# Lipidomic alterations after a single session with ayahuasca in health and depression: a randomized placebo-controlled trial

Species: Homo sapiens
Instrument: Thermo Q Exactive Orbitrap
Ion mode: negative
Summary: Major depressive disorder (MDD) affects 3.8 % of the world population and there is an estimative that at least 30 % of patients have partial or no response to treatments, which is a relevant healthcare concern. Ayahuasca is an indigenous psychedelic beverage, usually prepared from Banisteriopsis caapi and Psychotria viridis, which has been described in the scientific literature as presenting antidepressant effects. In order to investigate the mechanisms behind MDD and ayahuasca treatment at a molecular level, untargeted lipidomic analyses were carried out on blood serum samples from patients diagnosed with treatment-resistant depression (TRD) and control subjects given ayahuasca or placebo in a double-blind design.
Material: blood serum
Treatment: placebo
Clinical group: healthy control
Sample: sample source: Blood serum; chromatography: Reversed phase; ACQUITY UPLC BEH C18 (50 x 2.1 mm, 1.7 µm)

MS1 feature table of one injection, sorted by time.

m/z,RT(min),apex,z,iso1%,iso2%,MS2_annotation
374.992,10.69,4.6e6,-,-,-,
305.023,10.69,2.7e6,-,-,-,
238.990,10.69,5.3e5,-,-,-,
492.962,10.69,4.8e5,-,-,-,
141.017,10.70,6.6e7,-,-,-,
663.320,10.70,2.7e6,1,57,-,
299.081,10.70,1.9e6,-,-,-,
691.339,10.70,1.4e6,-,-,-,
747.331,10.70,1.4e6,1,53,-,
627.342,10.71,3.2e6,1,50,-,
274.972,10.71,1.4e6,-,-,-,
270.926,10.71,9.9e5,-,-,-,
382.013,10.71,7.0e5,-,-,-,
217.014,10.71,5.6e5,-,-,-,
633.619,10.72,1.2e6,1,44,-,
219.007,10.72,1.1e6,-,-,-,
223.020,10.74,3.6e6,-,-,-,
358.946,10.74,6.1e5,-,-,-,
237.993,10.74,5.3e5,-,-,-,
705.676,10.74,4.7e5,-,-,-,
395.390,10.75,8.8e5,1,29,-,
611.365,10.75,5.3e5,1,52,-,
565.378,10.76,2.2e6,-,-,-,
456.995,10.76,1.9e6,-,-,-,
336.964,10.77,6.8e5,-,-,-,
677.536,10.77,5.2e5,-,-,-,
381.009,10.78,5.3e6,-,-,-,
215.005,10.78,2.5e6,-,-,-,
217.039,10.78,1.0e6,-,-,-,
837.326,10.78,5.1e5,-,-,-,
229.038,10.79,4.7e5,-,-,-,
141.017,10.82,6.5e7,-,-,-,
353.014,10.83,6.4e5,-,-,-,
818.592,10.84,1.2e6,1,59,-,
409.405,10.87,6.0e5,-,-,-,
300.010,10.89,1.3e6,-,-,-,
239.060,10.89,6.9e5,-,-,-,
679.552,10.89,6.2e5,-,-,-,
351.221,10.89,5.2e5,-,-,-,
675.666,10.90,1.4e6,1,49,18,
493.499,10.91,8.4e5,1,42,-,
516.935,10.91,4.9e5,-,-,-,
507.514,10.92,9.5e5,1,43,-,
379.252,10.92,8.6e5,-,-,-,
574.966,10.94,5.5e5,-,-,-,
609.386,10.95,9.3e5,-,-,-,
199.046,10.96,5.6e5,-,-,-,
136.991,11.00,1.1e6,-,-,-,
949.855,11.00,7.9e5,1,69,-,
655.552,11.00,7.3e5,1,39,-,
654.579,11.00,6.7e5,1,55,-,
651.605,11.01,1.5e6,1,39,-,C40H79N2O4-
137.028,11.01,8.8e5,-,-,-,
627.560,11.01,5.7e5,1,43,-,
706.636,11.01,4.7e5,-,-,-,
423.421,11.02,8.0e5,-,-,-,
718.717,11.02,6.5e5,-,-,-,
387.026,11.07,1.2e6,-,-,-,
717.713,11.08,1.0e6,-,-,-,
535.546,11.09,1.0e6,1,45,-,
389.273,11.12,1.8e6,1,22,-,
913.557,11.12,6.0e5,1,71,35,
749.553,11.12,5.8e5,1,62,-,
773.598,11.13,1.0e6,1,36,-,
549.561,11.13,8.8e5,1,53,-,
451.452,11.16,5.3e5,-,-,-,
935.594,11.17,9.5e5,1,71,41,
1040.530,11.17,7.8e5,1,85,-,
1039.529,11.17,6.8e5,-,-,-,
1004.555,11.17,5.6e5,-,-,-,
839.575,11.17,5.5e5,-,-,-,
853.591,11.19,1.2e7,1,63,34,
829.547,11.19,5.2e6,1,67,56,
856.561,11.19,3.7e6,1,62,33,
793.567,11.19,1.8e6,1,67,37,
907.562,11.19,1.2e6,1,62,27,
980.563,11.19,4.8e5,1,93,109,
216.994,11.19,4.6e5,-,-,-,
577.593,11.20,8.4e5,1,47,-,
904.586,11.20,7.6e5,-,-,-,
759.761,11.20,7.5e5,-,-,-,
1003.553,11.20,5.3e5,-,-,-,
875.574,11.21,7.3e5,1,65,-,
801.807,11.21,6.1e5,-,-,-,
901.586,11.22,1.8e6,-,-,-,
986.600,11.22,7.0e5,1,69,-,
701.594,11.22,6.4e5,-,-,-,
979.560,11.23,5.7e5,-,-,-,
865.607,11.25,1.0e6,-,-,-,
591.608,11.25,8.7e5,1,51,-,
867.609,11.25,7.0e5,-,-,-,
985.598,11.26,9.7e5,-,-,-,
841.589,11.26,5.2e5,-,-,-,
463.013,11.27,2.0e6,-,-,-,
198.052,11.27,7.3e5,-,-,-,
761.598,11.29,2.2e6,1,76,29,
715.586,11.29,1.8e6,1,69,-,
775.613,11.30,6.9e7,1,61,25,
778.588,11.30,1.6e7,1,57,26,
751.569,11.30,1.0e7,1,60,50,
925.631,11.30,4.8e6,1,75,45,
829.585,11.30,1.9e6,1,68,22,
803.645,11.30,1.6e6,1,75,-,
903.585,11.30,1.4e6,-,-,-,
902.589,11.30,1.3e6,-,-,-,
929.604,11.30,1.3e6,1,52,27,
928.599,11.30,1.2e6,-,-,-,
895.638,11.30,9.3e5,1,69,32,
619.640,11.30,8.8e5,1,47,-,
866.609,11.30,8.4e5,-,-,-,
858.618,11.30,8.3e5,-,-,-,
979.604,11.30,7.0e5,-,-,-,
722.513,11.30,5.8e5,1,47,-,
806.618,11.32,4.8e5,-,-,-,
438.967,11.32,4.8e5,-,-,-,
857.615,11.34,8.7e5,-,-,-,
849.631,11.35,4.9e5,1,67,-,
633.655,11.38,6.2e5,-,-,-,
197.049,11.41,1.2e7,-,-,-,
661.687,11.42,7.9e5,1,38,-,
805.649,11.42,5.1e5,-,-,-,
675.702,11.43,6.5e5,1,55,-,
699.615,11.43,5.6e5,-,-,-,
137.027,11.47,8.7e5,-,-,-,
198.048,11.48,5.8e5,-,-,-,
703.734,11.51,5.3e5,1,43,-,
141.017,11.52,4.5e7,-,-,-,
717.749,11.55,5.0e5,1,61,-,
421.299,11.58,1.1e6,-,-,-,
137.028,11.61,7.6e5,-,-,-,
337.236,11.73,1.6e6,-,-,-,
393.268,11.73,8.2e5,1,29,-,
538.999,11.73,7.5e5,-,-,-,
365.267,11.74,2.0e6,-,-,-,
683.595,11.74,1.1e6,-,-,-,
315.145,11.74,7.9e5,-,-,-,
545.015,11.74,6.9e5,-,-,-,
373.187,11.78,7.9e5,-,-,-,
185.082,11.78,6.8e5,-,-,-,
357.192,11.78,6.2e5,-,-,-,
329.161,11.79,8.5e5,-,-,-,
185.155,11.81,9.5e5,-,-,-,
217.108,11.81,6.6e5,-,-,-,
371.208,11.81,5.3e5,-,-,-,
299.150,11.83,8.8e5,-,-,-,
185.118,11.83,5.9e5,-,-,-,
242.221,11.84,5.3e5,-,-,-,
393.171,11.85,1.3e6,-,-,-,
684.598,11.85,5.3e5,-,-,-,
113.061,11.85,5.2e5,-,-,-,
345.192,11.85,4.6e5,-,-,-,
461.276,11.86,4.6e5,-,-,-,
375.203,11.87,5.9e5,-,-,-,
255.124,11.87,4.9e5,-,-,-,
311.296,11.89,5.7e5,-,-,-,
257.212,11.89,5.0e5,-,-,-,
473.279,11.89,5.0e5,-,-,-,
361.187,11.89,4.7e5,-,-,-,
255.197,11.90,1.8e6,-,-,-,
259.155,11.90,6.3e5,-,-,-,
363.203,11.90,5.4e5,-,-,-,
343.176,11.90,5.0e5,-,-,-,
257.103,11.91,5.7e5,-,-,-,
659.550,11.92,1.2e6,-,-,-,
686.569,11.92,1.2e6,1,49,-,
401.218,11.92,6.3e5,-,-,-,
313.239,11.92,5.0e5,-,-,-,
227.202,11.95,3.5e6,-,-,-,C14H27O2-
283.192,11.95,6.7e5,-,-,-,
417.212,11.96,1.2e6,-,-,-,
269.212,11.96,1.0e6,-,-,-,C16H29O3-
423.384,11.96,8.0e5,-,-,-,
387.203,11.96,6.9e5,-,-,-,
411.348,11.96,5.6e5,-,-,-,
375.166,11.96,5.2e5,-,-,-,
325.311,11.96,5.2e5,-,-,-,
419.228,11.96,4.7e5,-,-,-,
475.255,11.96,4.7e5,-,-,-,
241.108,11.97,9.1e5,-,-,-,
155.071,11.97,8.8e5,-,-,-,
299.186,11.97,5.4e5,-,-,-,
389.218,11.97,5.2e5,-,-,-,
213.150,11.98,1.8e6,-,-,-,
285.207,11.99,6.6e5,-,-,-,
369.301,11.99,6.5e5,-,-,-,
226.145,11.99,5.6e5,-,-,-,
381.337,12.00,1.1e6,-,-,-,
144.045,12.00,6.3e5,-,-,-,
465.431,12.00,5.7e5,1,41,-,
300.263,12.02,7.4e5,-,-,-,
331.176,12.02,5.9e5,-,-,-,
345.228,12.02,5.0e5,-,-,-,
415.234,12.03,7.9e5,-,-,-,
347.171,12.03,6.0e5,-,-,-,
445.244,12.03,5.4e5,-,-,-,
283.264,12.04,2.3e7,1,18,-,
199.170,12.04,2.3e6,1,16,-,C12H23O2-
297.243,12.04,2.3e6,1,24,-,
269.249,12.04,1.8e6,-,-,-,
359.171,12.04,7.8e5,-,-,-,
